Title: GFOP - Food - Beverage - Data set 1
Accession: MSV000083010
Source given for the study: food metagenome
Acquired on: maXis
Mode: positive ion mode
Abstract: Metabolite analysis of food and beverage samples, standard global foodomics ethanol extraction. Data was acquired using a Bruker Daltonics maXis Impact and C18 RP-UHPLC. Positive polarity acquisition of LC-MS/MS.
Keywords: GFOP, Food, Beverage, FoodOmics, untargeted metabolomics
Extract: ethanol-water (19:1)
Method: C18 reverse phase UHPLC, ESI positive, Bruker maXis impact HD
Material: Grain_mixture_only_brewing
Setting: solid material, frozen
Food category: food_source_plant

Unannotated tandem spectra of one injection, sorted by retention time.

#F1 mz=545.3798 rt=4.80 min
Product m/z	Relative intensity
150.0910	0.25
425.3166	0.92
426.3189	0.30
443.3282	1.00
444.3293	0.32
455.3290	0.21
473.3386	0.29
509.3568	0.21
527.3708	0.23
545.3814	0.24

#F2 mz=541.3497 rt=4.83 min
Product m/z	Relative intensity
150.0916	0.52
425.3152	0.81
439.2977	0.48
443.3279	1.00
457.3095	0.24
461.3387	0.27
473.3406	0.27
491.3455	0.19
509.3579	0.20
527.3739	0.19

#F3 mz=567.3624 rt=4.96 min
Product m/z	Relative intensity
405.3092	0.21
406.3128	0.06
417.3128	0.04
447.3197	1.00
448.3234	0.31
449.3280	0.07
531.3457	0.04
567.3633	0.60

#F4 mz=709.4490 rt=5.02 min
Product m/z	Relative intensity
463.3531	1.00
464.3582	0.35
475.3549	0.10
493.3613	0.40
494.3731	0.13
655.4296	0.10
673.4285	0.14
691.4340	0.29
692.4421	0.10
709.4503	0.31

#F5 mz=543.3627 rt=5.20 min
Product m/z	Relative intensity
150.0913	0.34
198.1117	0.26
216.1233	0.47
427.3332	0.34
441.3122	1.00
442.3143	0.28
445.3429	0.25
471.3225	0.25
525.3543	0.20
543.3643	0.20

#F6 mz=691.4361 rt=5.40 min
Product m/z	Relative intensity
425.3164	1.00
426.3198	0.36
427.3292	0.28
437.3177	0.33
455.3261	0.60
456.3304	0.22
617.3798	0.67
618.3839	0.22
653.3994	0.27
671.4097	0.33

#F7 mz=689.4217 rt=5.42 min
Product m/z	Relative intensity
425.3162	1.00
426.3205	0.31
437.3167	0.18
455.3267	0.37
456.3302	0.13
473.3372	0.11
491.3477	0.11
617.3797	0.20
653.4017	0.17
671.4134	0.18

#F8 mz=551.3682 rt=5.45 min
Product m/z	Relative intensity
389.3145	0.18
390.3150	0.05
401.3136	0.04
429.3121	0.04
431.3249	1.00
432.3289	0.26
433.3272	0.04
515.3460	0.05
551.3675	0.59

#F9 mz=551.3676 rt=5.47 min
Product m/z	Relative intensity
389.3132	0.19
390.3136	0.07
401.3125	0.16
402.3193	0.05
431.3247	1.00
432.3286	0.30
433.3306	0.06
515.3477	0.06
549.3647	0.03
551.3669	0.49

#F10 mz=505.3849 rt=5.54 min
Product m/z	Relative intensity
150.0922	0.35
175.1495	0.18
308.2953	0.17
330.2780	0.15
403.3315	0.33
421.3418	0.57
422.3490	0.16
425.3174	1.00
451.3494	0.15
455.3281	0.14

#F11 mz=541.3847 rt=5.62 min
Product m/z	Relative intensity
373.3282	0.08
425.3181	0.09
439.3328	1.00
440.3372	0.36
451.3300	0.19
452.3322	0.11
469.3449	0.28
470.3453	0.14
523.3386	0.15
523.3718	0.22

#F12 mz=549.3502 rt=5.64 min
Product m/z	Relative intensity
184.0746	0.10
385.2795	0.17
387.2079	0.13
387.2974	0.15
427.2925	0.80
428.2986	0.17
429.3090	1.00
430.3091	0.34
547.3356	0.38
549.3527	0.41

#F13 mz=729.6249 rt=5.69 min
Product m/z	Relative intensity
330.2797	0.19
331.2821	0.03
347.3062	1.00
348.3094	0.25
349.3215	0.06
365.3162	0.04

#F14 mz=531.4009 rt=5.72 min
Product m/z	Relative intensity
104.1078	0.13
150.0909	0.18
184.0732	0.46
334.3115	0.21
429.3477	1.00
430.3509	0.37
445.3444	0.13
447.3596	0.12
459.3599	0.21
513.3879	0.14

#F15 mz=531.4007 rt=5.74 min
Product m/z	Relative intensity
104.1080	0.16
184.0730	0.89
334.3100	0.21
429.3478	1.00
430.3492	0.32
447.3588	0.16
459.3580	0.19
477.3698	0.13
495.3771	0.13
518.3233	0.18

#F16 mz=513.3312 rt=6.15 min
Product m/z	Relative intensity
332.2941	0.02
373.2093	0.02
401.2041	0.04
427.3318	0.11
428.3340	0.04
457.3506	0.03
475.3603	0.02
511.3049	0.02
511.3656	0.03
513.3301	1.00

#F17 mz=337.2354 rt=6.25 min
Product m/z	Relative intensity
335.2216	0.14
337.2362	1.00

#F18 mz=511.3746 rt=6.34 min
Product m/z	Relative intensity
150.0876	0.24
184.0735	0.26
332.2907	0.25
345.1778	0.27
361.3209	0.11
427.3335	1.00
428.3330	0.38
439.3325	0.09
457.3383	0.20
493.3629	0.10

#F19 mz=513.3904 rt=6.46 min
Product m/z	Relative intensity
86.0968	0.04
104.1074	0.16
124.9996	0.06
150.0908	0.03
184.0734	1.00
334.3092	0.04
429.3471	0.17
430.3522	0.05
459.3577	0.04
500.3127	0.05

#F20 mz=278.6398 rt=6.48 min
Product m/z	Relative intensity
86.0970	0.22
104.1082	0.31
124.9994	0.32
131.0005	0.26
136.9309	0.23
154.9426	0.29
172.9532	0.26
184.0742	1.00
198.9680	0.42
216.9779	0.27

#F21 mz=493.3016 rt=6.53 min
Product m/z	Relative intensity
86.0973	0.03
120.0803	0.06
124.9991	0.03
184.0748	0.63
185.0751	0.03
219.1490	0.03
247.1445	0.04
475.3478	0.04
493.3045	1.00

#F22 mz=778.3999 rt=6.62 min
Product m/z	Relative intensity
152.0707	0.12
188.0910	0.11
220.0383	0.08
313.2743	1.00
314.2753	0.20
514.2950	0.21
532.3029	0.90
533.3072	0.30
562.3116	0.17
580.3254	0.09

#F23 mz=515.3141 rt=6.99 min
Product m/z	Relative intensity
86.0971	0.03
104.1073	0.30
146.9819	0.14
313.2739	0.20
314.2787	0.03
459.2489	1.00
460.2527	0.15
478.3305	0.05

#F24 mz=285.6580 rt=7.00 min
Product m/z	Relative intensity
104.1061	0.56
112.9916	0.40
124.9965	0.25
154.9400	0.17
180.9593	0.22
184.0731	1.00
190.9619	0.18
198.9675	0.33
216.9793	0.21
228.9779	0.23

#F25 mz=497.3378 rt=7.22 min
Product m/z	Relative intensity
86.0957	0.05
104.1071	0.15
124.9995	0.05
184.0737	1.00
185.0773	0.04
258.1105	0.06
313.2750	0.05
478.3348	0.04
495.3173	0.05
497.3367	0.74

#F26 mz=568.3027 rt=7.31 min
Product m/z	Relative intensity
136.0737	0.12
396.2903	0.11
414.3026	0.09
470.3278	0.18
471.3332	0.06
488.3386	0.36
489.3379	0.10
550.2941	0.35
551.2906	0.14
568.3048	1.00

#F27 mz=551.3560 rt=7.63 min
Product m/z	Relative intensity
104.1084	0.01
124.9997	0.01
156.0767	0.01
184.0733	0.19
185.0769	0.02
199.0938	0.01
465.2494	0.01
489.2864	0.02
548.3538	0.01
551.3552	1.00

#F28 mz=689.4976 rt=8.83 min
Product m/z	Relative intensity
335.2169	0.05
337.2332	0.12
393.2647	0.09
686.4552	0.03
687.4822	0.32
689.4970	1.00

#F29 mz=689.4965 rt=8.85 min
Product m/z	Relative intensity
335.2084	0.02
335.2625	0.02
337.2367	0.08
393.2586	0.04
686.4527	0.02
687.3972	0.03
687.4787	0.29
689.4959	1.00

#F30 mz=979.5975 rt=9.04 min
Product m/z	Relative intensity
282.2790	0.02
306.2780	0.06
307.2831	0.02
337.2750	0.02
575.5041	0.03
616.5087	0.02
617.5029	0.01
683.3692	0.02
699.3495	0.02
979.5966	1.00

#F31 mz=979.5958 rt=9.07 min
Product m/z	Relative intensity
261.2223	0.02
282.2828	0.02
306.2798	0.03
307.2769	0.01
575.4946	0.02
576.5111	0.02
616.5030	0.02
683.3593	0.02
699.3618	0.01
979.5971	1.00

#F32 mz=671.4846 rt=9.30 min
Product m/z	Relative intensity
319.2301	0.05
375.2500	0.16
575.5095	0.14
577.5243	0.05
669.4296	0.05
671.4890	1.00

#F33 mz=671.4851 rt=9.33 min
Product m/z	Relative intensity
313.2780	0.05
375.2486	0.06
575.5053	0.08
576.5023	0.04
669.4720	0.04
671.4861	1.00

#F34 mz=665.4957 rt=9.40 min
Product m/z	Relative intensity
353.2325	0.04
409.2528	0.04
622.0285	0.10
663.4796	0.04
665.4979	1.00

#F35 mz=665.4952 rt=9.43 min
Product m/z	Relative intensity
409.2538	0.09
622.0283	0.18
623.0315	0.05
665.4968	1.00

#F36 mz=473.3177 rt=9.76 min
Product m/z	Relative intensity
249.0659	0.17
250.0732	0.03
305.1288	0.56
306.1323	0.11
361.1935	1.00
362.1965	0.31
417.2554	0.17
418.2611	0.08
471.3629	0.04
473.3220	0.07

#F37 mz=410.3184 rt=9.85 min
Product m/z	Relative intensity
135.1148	0.06
150.0670	0.13
151.0750	1.00
152.0805	0.10
165.0902	0.08
177.0911	0.06
184.0742	0.08
189.0897	0.20
191.1072	0.25
203.1075	0.10

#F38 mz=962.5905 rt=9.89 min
Product m/z	Relative intensity
335.2631	0.01
336.2627	0.01
337.2701	0.01
338.2805	0.01
681.3469	0.05
682.3453	0.02
683.3632	0.05
684.3674	0.01
962.5900	1.00

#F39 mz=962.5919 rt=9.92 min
Product m/z	Relative intensity
307.2625	0.02
335.2531	0.02
337.2712	0.02
338.2770	0.01
681.3460	0.09
682.3443	0.02
683.3520	0.04
684.3576	0.02
799.5279	0.02
962.5910	1.00

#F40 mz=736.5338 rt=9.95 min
Product m/z	Relative intensity
184.0737	0.15
308.2970	0.07
313.2757	0.05
597.4911	0.06
619.4760	0.05
620.4792	0.03
717.4466	0.05
733.5563	0.05
734.5540	0.03
736.5353	1.00

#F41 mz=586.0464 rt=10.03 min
Product m/z	Relative intensity
393.9733	0.07
413.9820	0.06
455.9830	0.07
475.9966	0.12
558.0177	1.00
559.0134	0.08
586.0460	0.42

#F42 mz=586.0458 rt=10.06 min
Product m/z	Relative intensity
393.9698	0.09
413.9762	0.07
455.9873	0.08
475.9911	0.08
558.0178	1.00
559.0188	0.18
586.0469	0.55

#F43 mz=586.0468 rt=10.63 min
Product m/z	Relative intensity
371.9709	0.03
393.9697	0.05
413.9722	0.05
455.9851	0.06
475.9935	0.10
558.0163	1.00
559.0203	0.10
560.0160	0.04
586.0491	0.33

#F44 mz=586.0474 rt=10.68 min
Product m/z	Relative intensity
261.2221	0.06
313.2735	0.06
393.9681	0.06
455.9873	0.09
475.9948	0.13
557.9291	0.05
558.0148	1.00
559.0234	0.14
560.0181	0.05
586.0471	0.36

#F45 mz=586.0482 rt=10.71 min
Product m/z	Relative intensity
335.2624	0.04
393.9659	0.07
413.9734	0.07
455.9888	0.10
475.9936	0.14
494.0069	0.04
538.0107	0.03
558.0186	1.00
559.0166	0.15
586.0471	0.44

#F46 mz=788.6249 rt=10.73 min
Product m/z	Relative intensity
184.0736	1.00
185.0777	0.09
262.2510	0.15
280.2652	0.30
298.2775	0.16
590.5534	0.17
608.5599	0.59
609.5652	0.30
626.5750	0.37
627.5778	0.15

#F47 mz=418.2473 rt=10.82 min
Product m/z	Relative intensity
123.0799	0.03
150.0667	0.28
151.0755	1.00
152.0805	0.15
177.0934	0.03
191.1069	0.17
416.3655	0.31

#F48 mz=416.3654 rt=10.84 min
Product m/z	Relative intensity
150.0671	0.20
151.0755	1.00
152.0814	0.14
177.0921	0.07
191.1058	0.19
192.1080	0.06
416.3651	0.29

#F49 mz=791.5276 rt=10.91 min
Product m/z	Relative intensity
184.0740	0.12
307.2627	0.03
337.2712	0.02
511.2884	0.05
512.2906	0.03
535.2846	0.11
536.3022	0.02
615.4973	0.03
789.5609	0.04
791.5272	1.00

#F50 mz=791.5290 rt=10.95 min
Product m/z	Relative intensity
184.0743	0.43
307.2610	0.09
314.2754	0.08
511.2836	0.09
535.2903	0.11
615.4932	0.06
789.5533	0.05
791.5262	1.00

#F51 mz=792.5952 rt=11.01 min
Product m/z	Relative intensity
184.0746	0.04
262.2558	0.03
307.2604	0.04
598.5530	0.02
789.5477	0.02
792.5959	1.00

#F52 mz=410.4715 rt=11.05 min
Product m/z	Relative intensity
149.1345	0.05
161.0955	0.04
163.1121	0.04
163.1470	0.05
175.1085	0.05
189.1296	0.04
410.4723	1.00

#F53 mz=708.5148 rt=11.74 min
Product m/z	Relative intensity
439.2057	0.15
495.2654	0.63
496.2697	0.15
551.3282	0.96
552.3352	0.36
607.3912	1.00
608.3935	0.51
609.3955	0.12
663.4532	0.86
664.4579	0.47

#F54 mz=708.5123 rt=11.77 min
Product m/z	Relative intensity
439.2033	0.11
495.2661	0.63
496.2715	0.17
551.3279	0.82
552.3315	0.33
607.3904	1.00
608.3944	0.40
663.4525	0.89
664.4588	0.41
665.4577	0.10

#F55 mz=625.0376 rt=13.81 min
Product m/z	Relative intensity
477.9898	0.04
540.0050	0.10
558.0161	0.04
622.0289	1.00
623.0317	0.16
